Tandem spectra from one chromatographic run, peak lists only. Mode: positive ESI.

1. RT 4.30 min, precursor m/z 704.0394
644.0113(100) 634.9758(14) 582.0280(13) 645.0880(12) 466.8590(12) 592.9374(11) 645.0145(10) 578.8855(9) 644.9701(9) 315.8593(9) 565.8811(9) 315.0874(8) 546.9249(8) 578.0140(8) 472.9669(8) 286.8177(8) 475.1855(8) 602.0005(6)

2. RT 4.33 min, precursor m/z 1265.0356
644.0109(100) 1159.4164(12) 588.2490(12) 216.0410(11) 657.5018(11) 968.2320(9) 818.5666(9) 625.7247(9) 541.8709(9) 158.0871(8) 262.9293(8) 1147.2621(8) 1162.8920(7) 650.1594(7) 1211.8524(7) 645.0258(7) 644.0939(6) 743.7678(5)

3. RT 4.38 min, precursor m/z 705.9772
644.0109(100) 705.9787(34) 602.0268(26) 178.9166(19) 100.9475(16) 428.7950(12) 628.9129(12) 660.0061(11) 644.8810(10) 601.1452(10) 168.8607(10) 645.0056(10) 272.8853(9) 388.9954(9) 262.9292(8) 542.0051(8) 176.9742(8) 533.0536(7)

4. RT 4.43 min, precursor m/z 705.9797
644.0050(100) 705.9728(28) 645.0226(17) 622.0258(14) 602.0258(12) 224.9589(10) 152.8950(10) 287.9015(10) 562.0298(9) 210.9529(8) 220.8570(8) 312.9255(8) 604.9814(7) 646.0121(7) 695.9445(6) 186.8755(6) 639.9083(6) 645.9579(6)

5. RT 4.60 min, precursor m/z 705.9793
644.0091(100) 602.0452(23) 645.0189(20) 421.0731(15) 571.0388(14) 305.0452(13) 285.1272(12) 488.7714(12) 560.8269(12) 557.2137(12) 622.0215(11) 605.0981(11) 284.8162(11) 510.7353(11) 298.9024(10) 444.0411(10) 278.8673(10) 558.8110(10)

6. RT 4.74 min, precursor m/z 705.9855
644.0124(100) 622.0268(30) 705.9895(29) 325.9459(26) 427.7125(20) 572.8458(17) 644.1055(15) 602.0564(15) 685.9535(15) 522.7930(13) 448.8482(13) 479.0321(13) 300.9657(12) 602.0150(12) 603.0303(12) 501.1671(11) 665.9875(11) 620.8919(10)

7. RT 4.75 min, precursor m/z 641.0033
602.0197(100) 641.0012(27) 363.0642(15) 619.9944(14) 447.1479(13) 226.1387(13) 526.7790(12) 582.0266(12) 439.2691(10) 559.3670(9) 440.8482(9) 560.9884(9) 518.0209(9) 602.9213(9) 441.1700(8) 585.7734(8) 278.9163(8) 420.8950(7)

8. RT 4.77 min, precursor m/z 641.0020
602.0256(100) 640.9978(28) 603.0248(20) 309.9877(17) 582.0165(17) 299.9913(14) 149.9439(13) 630.9991(13) 537.9987(12) 602.1183(12) 385.4686(12) 454.7263(11) 519.0267(11) 628.4330(11) 267.9734(11) 541.9652(10) 556.9957(10) 204.9665(10)

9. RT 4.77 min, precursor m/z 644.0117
644.0182(100) 602.0230(58) 518.0095(15) 603.0160(11) 619.9619(11) 640.0098(11) 582.0042(10) 332.9319(10) 560.9183(9) 208.9618(9) 194.9407(9) 601.8894(8) 238.8520(8) 322.9468(8) 396.0750(8) 393.9445(8) 601.9365(7) 436.9792(7)

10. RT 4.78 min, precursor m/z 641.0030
602.0175(100) 622.0342(26) 640.9979(22) 576.9785(13) 547.7357(12) 603.0314(11) 334.9611(11) 599.9316(10) 467.0393(10) 542.0127(9) 518.9487(9) 335.1422(8) 582.0152(8) 630.9952(8) 514.9636(8) 274.9261(8) 505.0053(8) 539.0082(7)

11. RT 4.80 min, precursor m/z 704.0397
644.0097(100) 602.0237(22) 591.8109(16) 391.0154(16) 695.9639(13) 413.0730(12) 366.8166(12) 400.8855(12) 544.7086(11) 622.0117(11) 241.0690(11) 109.1004(11) 365.9682(10) 273.0425(9) 269.0285(9) 394.7545(9) 697.0327(8) 493.9416(8)

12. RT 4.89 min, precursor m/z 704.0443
644.0082(100) 695.9486(21) 156.9995(20) 184.0675(17) 577.9116(17) 323.0591(15) 594.9910(15) 273.0065(14) 535.0025(14) 562.0283(13) 639.9680(12) 602.0161(12) 256.8560(11) 581.9914(11) 642.2916(11) 427.0422(11) 645.0359(10) 479.7182(10)

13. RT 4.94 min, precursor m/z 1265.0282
644.0095(100) 622.0543(22) 643.9471(18) 885.6102(14) 645.0233(13) 262.8825(12) 759.0760(12) 1184.8765(12) 595.6968(11) 219.0748(10) 575.8287(10) 668.9952(10) 947.1453(9) 1211.3319(9) 646.0203(9) 1162.9207(9) 510.7162(9) 645.7700(9)

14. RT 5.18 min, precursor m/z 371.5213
290.9520(100) 247.9350(98) 121.9983(95) 267.9373(93) 290.0969(85) 171.0131(81) 310.9544(74) 192.9018(73) 212.9121(73) 292.9246(71) 236.9738(69) 339.9433(68) 246.9214(65) 252.9304(65) 280.0022(58) 323.2231(57) 266.9895(56)

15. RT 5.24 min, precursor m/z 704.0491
644.0136(100) 582.0165(41) 602.0208(25) 645.0230(24) 487.8245(15) 374.1350(15) 565.9778(15) 567.0807(15) 373.9886(13) 479.0321(13) 601.2403(12) 504.9006(12) 393.9133(12) 598.8849(12) 185.9994(11) 246.8188(11) 643.9293(11) 113.9842(10)

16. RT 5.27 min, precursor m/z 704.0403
644.0206(100) 219.9318(25) 315.0021(23) 440.7075(21) 462.1292(17) 546.9717(15) 520.9793(14) 666.0482(14) 296.8994(12) 626.4673(12) 522.8977(12) 561.4821(11) 511.0741(11) 264.0318(11) 412.8295(11) 425.1898(11) 354.2294(10) 575.0502(10)

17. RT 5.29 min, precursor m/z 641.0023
602.0185(100) 603.0114(40) 630.9763(21) 352.7836(17) 320.9974(17) 490.8444(15) 538.0056(15) 562.0258(14) 433.1010(13) 599.9478(12) 582.0099(11) 605.0425(11) 599.8248(11) 373.9863(11) 381.7522(11) 495.1579(10) 429.2731(10) 577.6014(9)

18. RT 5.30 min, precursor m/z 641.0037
602.0208(100) 641.0004(16) 389.2073(14) 360.1927(10) 247.1378(10) 446.7920(9) 520.0401(9) 181.9237(9) 617.9620(8) 601.9140(8) 491.0301(7) 562.0106(7) 363.0267(7) 582.0042(7) 447.0605(7) 549.0208(6) 380.9161(6) 387.1927(6)

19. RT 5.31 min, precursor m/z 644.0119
644.0082(100) 602.0178(63) 335.1879(13) 602.0950(13) 641.0338(12) 447.2159(11) 300.9922(11) 518.0173(10) 393.9756(10) 549.0237(10) 481.9884(9) 478.0040(9) 158.1226(9) 640.9757(9) 98.9856(8) 639.9965(8) 242.9082(8) 617.9543(8)

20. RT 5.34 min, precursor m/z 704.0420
644.0086(100) 158.9712(19) 602.0185(17) 537.0273(16) 284.9279(16) 675.8983(14) 576.5740(14) 196.8677(11) 577.0441(10) 645.0305(10) 302.9321(10) 685.9694(10) 134.9930(9) 603.0135(9) 608.9884(9) 468.8103(9) 696.0911(9) 540.0070(9)

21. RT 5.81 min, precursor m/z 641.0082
602.0207(100) 603.0244(50) 582.0265(28) 583.3195(28) 408.6779(21) 447.2602(19) 192.9382(18) 630.8478(18) 565.1876(18) 522.2447(17) 333.2101(16) 640.9992(16) 600.2797(16) 434.8717(16) 575.4886(13) 604.0451(13) 388.8480(11) 597.9980(9)

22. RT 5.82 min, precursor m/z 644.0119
644.0045(100) 602.0216(35) 582.0209(17) 455.9865(15) 640.9863(15) 601.9798(14) 106.0468(11) 252.9325(10) 595.9528(10) 415.0792(9) 174.9609(9) 583.2421(8) 448.1530(8) 523.4628(8) 468.0415(8) 396.0219(8) 604.0247(8) 292.9204(8)

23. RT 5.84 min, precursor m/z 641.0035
602.0214(100) 641.0078(39) 330.9980(21) 149.0089(16) 517.0038(15) 580.9717(15) 582.0198(14) 109.0296(14) 550.0180(12) 458.7292(12) 518.0060(11) 533.6752(11) 413.2748(11) 598.1508(10) 608.0468(9) 443.9540(9) 577.0880(9) 378.9208(9)

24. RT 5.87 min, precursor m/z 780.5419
184.0720(100) 470.6809(14) 208.0007(13) 715.9857(12) 315.9879(12) 525.4771(10) 162.9310(10) 204.0253(10) 722.9791(10) 687.1332(9) 184.1451(9) 318.1795(9) 299.2620(8) 626.8151(8) 199.0298(8) 170.8327(8) 603.0335(7) 637.0178(7)

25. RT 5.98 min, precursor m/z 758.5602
184.0728(100) 758.5518(11) 325.2097(7) 575.4896(7) 273.0204(7) 307.1955(7) 644.0153(6) 696.0146(6) 397.0922(6) 504.9816(6) 124.9972(6) 633.0347(5) 136.0632(5) 576.5154(5) 140.0621(5) 404.9848(5) 589.6859(5) 119.0839(5)

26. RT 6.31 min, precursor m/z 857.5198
283.0224(100) 599.5138(32) 821.0981(17) 853.5784(17) 265.0032(17) 509.6998(15) 284.0152(15) 387.1502(14) 119.0871(14) 320.9751(14) 275.1502(14) 134.1036(13) 503.3390(13) 601.1609(13) 460.0689(13) 527.2798(12) 544.2932(12) 719.3094(12)

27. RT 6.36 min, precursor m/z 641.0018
346.9667(100) 529.9234(98) 473.3108(84) 225.1796(72) 290.9741(71) 393.2673(69) 455.9774(63) 540.0154(60) 574.0959(58) 505.3960(55) 230.9893(53) 495.9391(50) 542.0036(50) 480.2071(48) 602.0280(43) 603.0262(39) 432.6672(35) 537.0078(30)

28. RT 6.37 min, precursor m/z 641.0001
602.0201(100) 640.9969(54) 603.0297(43) 284.0387(33) 281.2331(26) 582.0282(25) 345.1704(24) 191.9671(21) 194.9316(19) 488.9725(18) 463.2098(17) 504.4651(17) 561.9880(17) 195.9465(16) 513.9950(16) 572.9551(10) 599.9648(8)

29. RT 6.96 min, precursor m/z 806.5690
146.9838(100) 623.5113(57) 747.4821(50) 624.4968(34) 601.5097(29) 208.0056(22) 184.0699(21) 670.3969(20) 124.0711(19) 120.0771(19) 336.9320(18) 104.1007(16) 551.5020(16) 504.3478(15) 660.5760(15) 442.2349(15) 577.5287(15) 621.5159(15)

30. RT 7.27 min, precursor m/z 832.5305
575.5071(100) 160.0625(28) 576.5231(21) 239.2550(15) 599.5139(14) 232.1251(14) 105.0384(14) 563.4938(14) 201.1243(12) 577.5005(12) 578.5319(12) 255.0287(12) 95.0889(12) 291.0121(12) 514.7435(12) 177.1555(12) 337.2690(11) 473.1939(11)

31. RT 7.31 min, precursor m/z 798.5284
599.5008(100) 600.5050(27) 207.9998(25) 184.0733(22) 549.4932(19) 619.4999(14) 473.2179(13) 589.5193(13) 274.9784(12) 109.0991(12) 796.4158(11) 102.0567(11) 601.5175(11) 263.2499(11) 449.2757(10) 565.4940(10) 133.1098(10) 585.5075(10)

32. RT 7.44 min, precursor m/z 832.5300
575.5018(100) 576.5110(48) 573.5004(27) 563.5028(17) 121.1051(16) 494.2164(14) 314.1997(14) 383.0163(14) 237.2356(13) 286.9884(13) 217.0632(13) 111.1203(13) 117.9561(13) 578.5031(12) 692.5104(12) 263.2388(12) 455.2052(12) 160.0540(11)

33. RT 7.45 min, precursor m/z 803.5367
146.9831(100) 207.9965(47) 551.5128(43) 549.4997(40) 184.0801(39) 502.3148(20) 623.5128(19) 550.4924(19) 604.4991(16) 803.5400(16) 599.5068(15) 137.1388(14) 619.4653(14) 627.9066(14) 537.4910(14) 123.1071(14) 311.2598(14) 185.0825(13)

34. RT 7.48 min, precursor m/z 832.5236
575.5079(100) 263.2379(28) 576.5142(26) 236.0270(22) 160.0641(20) 245.2208(16) 229.9800(11) 472.1841(11) 105.0665(9) 275.2103(9) 410.8532(9) 535.4971(9) 478.3419(8) 385.3978(8) 255.0346(8) 741.4772(8) 364.9350(8) 579.5349(7)

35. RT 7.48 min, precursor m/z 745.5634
603.5372(100) 184.0728(71) 604.5366(36) 600.4973(25) 263.2462(13) 96.0951(13) 237.1178(13) 561.4884(13) 137.1332(11) 744.0479(11) 180.1786(11) 190.0972(10) 299.2594(10) 126.1364(10) 478.3368(10) 281.1383(10) 587.1938(10) 326.2824(10)

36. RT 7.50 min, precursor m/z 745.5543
603.5389(100) 184.0765(33) 604.5350(31) 339.2780(22) 600.5058(21) 265.2507(18) 308.2906(16) 601.5063(14) 96.0933(14) 95.0884(13) 97.0522(11) 561.4966(11) 340.3106(10) 254.2700(10) 107.0878(9) 484.2032(8) 466.2267(8) 168.1858(7)

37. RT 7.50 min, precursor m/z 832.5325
575.5040(100) 576.5084(40) 313.2723(21) 270.1575(16) 601.5465(13) 239.2398(13) 296.9463(11) 110.1054(11) 184.0749(10) 258.0068(10) 237.2258(10) 255.0339(9) 189.0179(9) 742.4463(9) 312.2221(9) 735.4004(9) 804.5572(9) 563.5283(8)

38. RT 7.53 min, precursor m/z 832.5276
575.5091(100) 576.5103(59) 577.5054(18) 160.0588(18) 123.1154(14) 578.5107(12) 113.1009(11) 95.0835(11) 695.2006(11) 137.1370(11) 574.4968(11) 601.5250(11) 313.2713(10) 211.9708(9) 184.0735(9) 407.0497(9) 587.4620(9) 339.2723(8)

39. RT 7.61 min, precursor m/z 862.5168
804.5453(100) 146.9812(62) 805.5530(48) 599.5060(33) 806.5660(32) 622.4874(30) 745.4620(20) 600.5213(17) 621.4775(17) 860.5139(16) 248.0326(15) 746.5067(14) 133.0822(12) 283.0157(12) 369.0703(12) 745.4982(12) 859.5023(11) 296.9498(11)

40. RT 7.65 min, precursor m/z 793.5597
184.0745(100) 782.5687(17) 745.4673(16) 146.9782(15) 599.5042(14) 185.0744(10) 576.5232(9) 622.4833(9) 578.5285(8) 746.4795(8) 577.5121(7) 783.5689(7) 782.6227(7) 95.0890(7) 537.4922(6) 621.4967(6) 222.0136(6) 207.9984(6)

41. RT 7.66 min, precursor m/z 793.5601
184.0735(100) 782.5718(33) 621.4828(13) 783.5806(12) 146.9820(11) 745.4827(9) 599.4933(9) 746.4861(8) 186.0795(8) 578.5304(6) 600.5003(6) 109.1014(5) 185.0842(5) 124.0383(5) 465.2693(5) 125.0945(5) 780.5498(5) 737.4875(4)

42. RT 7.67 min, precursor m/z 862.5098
621.4789(100) 804.5468(82) 745.4843(64) 805.5588(60) 599.5048(42) 262.0532(35) 600.4966(34) 146.9856(27) 806.5526(26) 622.4875(25) 338.2647(22) 623.5074(22) 601.5133(19) 161.1384(15) 502.3254(14) 283.0192(13) 248.0277(12) 147.9772(12)

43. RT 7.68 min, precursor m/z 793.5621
184.0736(100) 782.5683(38) 745.4713(15) 146.9833(12) 599.5034(10) 621.4948(9) 783.5657(8) 784.5941(7) 780.5580(7) 622.4984(7) 578.5374(6) 577.5180(5) 228.9761(5) 746.4749(5) 781.5460(5) 576.5079(5) 747.5060(5) 222.0125(4)

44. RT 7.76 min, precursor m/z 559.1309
559.1293(100) 223.0663(13) 227.0428(13) 225.0452(12) 356.0643(11) 226.0414(10) 300.0648(10) 283.0469(8) 358.0775(7) 267.0227(6) 287.0301(6) 301.0558(6) 355.0679(6) 357.0751(6) 287.0119(5) 188.1329(4) 372.1122(4) 289.0695(4)

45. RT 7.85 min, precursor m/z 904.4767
305.9823(100) 904.4838(17) 306.9841(14) 257.9591(14) 184.0744(13) 283.9977(10) 604.5415(10) 243.9170(8) 804.5687(8) 105.1106(7) 623.4960(7) 246.9084(7) 146.9867(7) 621.4706(7) 133.0868(7) 708.4297(7) 736.6640(7) 288.9759(6)

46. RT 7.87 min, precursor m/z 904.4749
305.9793(100) 904.4766(39) 303.9867(19) 306.9836(14) 600.5001(12) 576.5126(12) 804.5331(11) 257.9719(10) 165.1731(10) 306.0702(10) 146.9718(9) 780.5668(9) 902.4894(8) 599.5269(8) 630.4401(8) 243.2110(8) 842.3794(8) 263.9377(7)

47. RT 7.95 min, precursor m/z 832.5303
575.5085(100) 576.5137(75) 160.0602(59) 573.4841(29) 563.4968(25) 804.5584(24) 139.0544(19) 599.4998(18) 184.0703(17) 135.0585(16) 526.2698(13) 577.5176(13) 155.0047(13) 579.5945(12) 255.0350(12) 125.0971(12) 337.2779(12) 111.1126(11)

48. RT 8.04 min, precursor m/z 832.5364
575.5015(100) 184.0733(23) 576.5137(22) 160.0617(12) 135.1017(9) 123.1203(8) 146.9895(8) 578.5214(8) 263.2343(8) 673.4033(8) 337.2755(7) 234.0575(7) 574.5276(6) 125.0639(6) 522.5296(6) 422.2926(5) 338.2789(5) 621.9187(5)

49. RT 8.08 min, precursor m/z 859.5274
283.0182(100) 599.5098(69) 804.5505(67) 601.5192(48) 262.0485(42) 283.9960(37) 600.5242(33) 600.4987(30) 805.5660(27) 857.5089(25) 485.1667(22) 95.0886(21) 119.0869(21) 163.1506(20) 504.0148(17) 602.5072(17) 263.0448(17) 308.9641(16)

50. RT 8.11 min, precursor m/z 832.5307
575.5060(100) 576.5078(41) 114.0566(17) 100.0398(15) 577.5237(14) 239.2372(13) 760.4962(12) 579.5289(9) 482.9373(9) 184.0793(9) 313.2800(9) 562.4942(8) 161.1316(8) 603.5195(7) 160.0695(7) 309.1310(7) 339.2994(7) 574.3249(7)

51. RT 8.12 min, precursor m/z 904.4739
305.9817(100) 904.4734(44) 306.9778(21) 307.9765(10) 743.4566(5) 531.2219(5) 619.4741(5) 841.4933(5) 552.1970(5) 483.2628(5) 355.0669(5) 603.5366(5) 230.9052(5) 245.2267(4) 760.4836(4) 597.4863(4) 303.9842(4) 736.5200(4)

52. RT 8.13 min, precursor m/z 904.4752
305.9810(100) 904.4794(29) 306.9820(13) 104.1089(11) 146.9886(8) 303.9948(7) 184.0670(6) 575.5093(6) 599.4874(5) 307.9795(4)

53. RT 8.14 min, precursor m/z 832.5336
575.5049(100) 576.5024(27) 577.5306(14) 184.0714(12) 263.2332(9) 337.2721(7) 422.2981(7) 297.0051(7) 175.0535(7) 114.0533(6) 160.0575(6) 203.1793(6) 113.0965(6) 151.1499(6) 381.0206(6) 576.4543(5) 579.5457(5) 643.5110(5)

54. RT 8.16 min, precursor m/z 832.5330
575.5020(100) 576.5041(24) 577.5112(20) 337.2726(18) 600.5043(16) 161.0649(16) 109.1044(13) 160.0617(12) 184.0714(11) 578.5081(11) 227.1251(9) 161.1379(9) 532.1692(9) 239.2339(9) 262.0630(9) 263.2396(9) 422.2925(8) 649.4872(8)

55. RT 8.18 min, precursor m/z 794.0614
184.0743(100) 782.5704(18) 599.5056(18) 745.4700(12) 621.4822(10) 783.5778(7) 746.4837(7) 605.5528(7) 747.4929(7) 622.4902(6) 465.2417(5) 256.9574(5) 133.1018(4) 578.5258(4) 790.5795(4)

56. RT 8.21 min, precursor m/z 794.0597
184.0724(100) 782.5567(21) 185.0737(19) 783.5535(13) 599.4922(12) 599.5311(12) 745.4727(11) 124.9965(10) 621.4829(8) 746.4790(6) 578.5172(6) 579.5286(6) 577.5142(5) 575.4892(5) 747.4877(5) 578.3553(4) 622.4844(4)

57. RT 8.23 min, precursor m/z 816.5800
603.5338(100) 575.5030(97) 604.5338(39) 116.0741(35) 564.4973(17) 95.0847(16) 334.1537(16) 95.0594(15) 127.1225(15) 576.5042(15) 184.0726(14) 563.5018(14) 240.2338(13) 313.2709(13) 153.1276(12) 263.2328(12) 164.1536(12) 573.4852(11)

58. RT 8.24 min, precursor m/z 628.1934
355.0695(100) 299.0623(78) 285.0119(71) 223.0633(70) 356.0706(53) 281.0514(50) 267.0008(47) 225.0445(36) 357.0674(30) 286.0135(26) 359.0291(26) 207.0327(25) 268.0046(21) 371.1047(21) 341.0163(16) 361.0403(15) 282.0547(15) 445.1224(13)

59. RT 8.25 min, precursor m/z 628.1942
355.0692(100) 223.0640(56) 285.0090(35) 356.0711(33) 299.0617(32) 225.0435(32) 281.0521(31) 266.9983(26) 357.0691(20) 207.0319(13) 341.0199(12) 359.0273(12) 371.0975(11) 300.0634(10) 149.0448(8) 282.0504(8) 360.0312(7) 287.0067(7)

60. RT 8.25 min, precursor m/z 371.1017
267.0003(100) 285.0125(90) 281.0541(31) 151.0231(27) 268.9798(26) 299.0678(23) 286.0191(13) 150.0444(13) 171.0175(12) 265.0185(11) 269.0103(11) 356.0736(11) 207.0395(9) 298.3098(7) 278.9684(7) 250.9720(7) 323.8969(7) 355.3084(6)

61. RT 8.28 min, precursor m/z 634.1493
634.1490(100) 357.0747(19) 302.0641(14) 631.5303(12) 494.4787(11) 356.0958(10) 291.1983(10) 269.9897(9) 355.0647(9) 131.0342(9) 164.1485(8) 360.9706(8) 223.0583(8) 287.0043(8) 209.0264(8) 463.8674(7) 525.4195(7) 225.0530(7)

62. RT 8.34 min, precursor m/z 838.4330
575.5038(100) 576.5099(81) 95.0900(39) 184.0685(37) 510.1713(31) 466.1417(29) 468.1587(28) 492.1649(27) 236.0310(27) 470.1761(27) 306.9780(25) 143.9913(24) 245.9243(24) 411.0258(23) 137.1315(22) 243.9097(21) 333.1416(21) 745.3783(21)

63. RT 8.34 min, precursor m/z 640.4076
640.4109(100) 104.9820(14) 245.1911(12) 121.0183(11) 337.2745(10) 311.2465(9) 638.1556(9) 270.2756(9) 637.4139(9) 187.1455(8) 109.8693(7) 638.5267(6) 371.9954(6) 340.2766(5)

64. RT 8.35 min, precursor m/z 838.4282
576.5063(100) 575.5015(71) 578.5101(38) 264.2413(30) 490.1448(26) 184.0732(25) 784.4028(25) 246.2266(24) 135.1156(24) 345.2539(22) 95.0868(22) 746.3946(22) 283.9442(21) 462.1419(21) 161.1359(19) 175.1484(19) 559.3699(19) 521.1401(19)

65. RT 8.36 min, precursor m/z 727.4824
184.0739(100) 727.4854(83) 163.1603(23) 165.0983(20) 333.0545(18) 589.5659(18) 586.5045(18) 107.0816(17) 177.1642(17) 125.0002(16) 233.1727(15) 243.0693(15) 183.2088(14) 369.1093(14) 335.1679(14) 590.5284(14) 588.5380(14) 414.1886(14)

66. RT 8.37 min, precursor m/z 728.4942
728.4927(100) 589.5479(67) 184.0749(49) 575.5011(36) 587.5444(31) 109.1032(28) 587.5026(25) 185.0766(25) 576.5150(17) 591.5728(14) 313.1972(14) 588.6097(14) 707.4646(14) 577.5085(14) 95.0868(13) 339.1852(13) 666.4780(13) 542.5569(12)

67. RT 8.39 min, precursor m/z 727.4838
184.0739(100) 727.4796(68) 575.5015(39) 587.5262(36) 137.1335(26) 588.4943(22) 151.1440(19) 294.0583(18) 253.2614(18) 589.5616(18) 542.4938(16) 606.5484(16) 396.3058(15) 589.5193(14) 185.0731(13) 706.4848(13) 447.2791(13) 263.2280(12)

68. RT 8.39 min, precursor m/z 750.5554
184.0740(100) 706.5089(46) 705.5058(26) 605.5406(23) 117.0883(21) 562.5284(21) 601.5071(21) 185.1336(17) 453.2284(15) 748.5332(15) 171.1198(14) 604.8763(14) 201.8536(13) 319.2596(13) 606.5792(12) 98.0942(12) 603.0900(12) 707.5189(12)

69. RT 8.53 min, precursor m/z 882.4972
283.0189(100) 305.9785(36) 283.9954(22) 268.0033(18) 265.9857(17) 880.4858(17) 601.5212(15) 600.5037(14) 272.0505(14) 512.2163(13) 363.1597(12) 879.7405(12) 337.2697(11) 211.9132(10) 184.0767(10) 183.0487(10) 804.3566(9) 802.4112(9)

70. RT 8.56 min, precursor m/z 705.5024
184.0741(100) 579.3529(31) 705.4927(21) 453.2157(13) 454.2218(13) 565.5190(13) 564.5107(10) 563.4939(9) 561.4805(8) 149.1327(8) 327.0856(7) 125.0038(6) 662.8242(5) 99.0413(5) 377.1166(5) 453.1348(4) 342.0169(4) 95.0824(4)

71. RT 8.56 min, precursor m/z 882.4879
283.0151(100) 599.4984(28) 284.0026(17) 575.5001(16) 260.9350(15) 263.2347(14) 284.9924(13) 880.4734(13) 305.9851(12) 267.9966(11) 335.1750(10) 505.1483(10) 745.3764(9) 306.9851(9) 584.2559(9) 621.4976(9) 133.0882(9) 265.0105(9)

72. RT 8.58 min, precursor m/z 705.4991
184.0737(100) 579.3565(38) 453.2160(37) 705.4943(29) 327.0750(19) 580.3646(14) 124.9997(13) 564.5066(12) 561.4957(10) 185.0709(9) 454.2212(9) 251.0522(8) 563.5076(8) 185.0906(6) 581.3643(6) 265.2607(6) 173.0301(6) 191.1599(6)

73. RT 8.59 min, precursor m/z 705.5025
184.0744(100) 705.4933(31) 453.2201(21) 563.5060(21) 579.3626(20) 327.0834(19) 185.0758(17) 561.4742(13) 454.2271(10) 580.3598(10) 652.2197(7) 467.2316(7) 167.0553(6) 589.5214(6) 166.0659(6) 239.9924(5) 184.0475(5) 225.2195(5)

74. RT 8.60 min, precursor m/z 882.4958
283.0187(100) 599.4962(50) 305.9782(41) 600.5124(40) 283.9967(37) 575.5007(30) 322.0219(26) 490.1451(21) 746.3859(19) 439.2151(17) 451.1323(17) 306.9893(16) 882.5056(15) 880.4799(15) 284.9986(15) 214.1382(15) 248.9186(14) 319.2666(14)

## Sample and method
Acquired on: maXis
Study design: Fungus garden extracts from Trachymyrmex septentrionalis ant colonies were profiled by LC-MS/MS to test an ion identity networking workflow. The design is observational across colonies, with methanol blanks and a standard mix.
Sample: run type: blank; method: reverse phase C18, ESI positive, maXis Q-TOF
Title: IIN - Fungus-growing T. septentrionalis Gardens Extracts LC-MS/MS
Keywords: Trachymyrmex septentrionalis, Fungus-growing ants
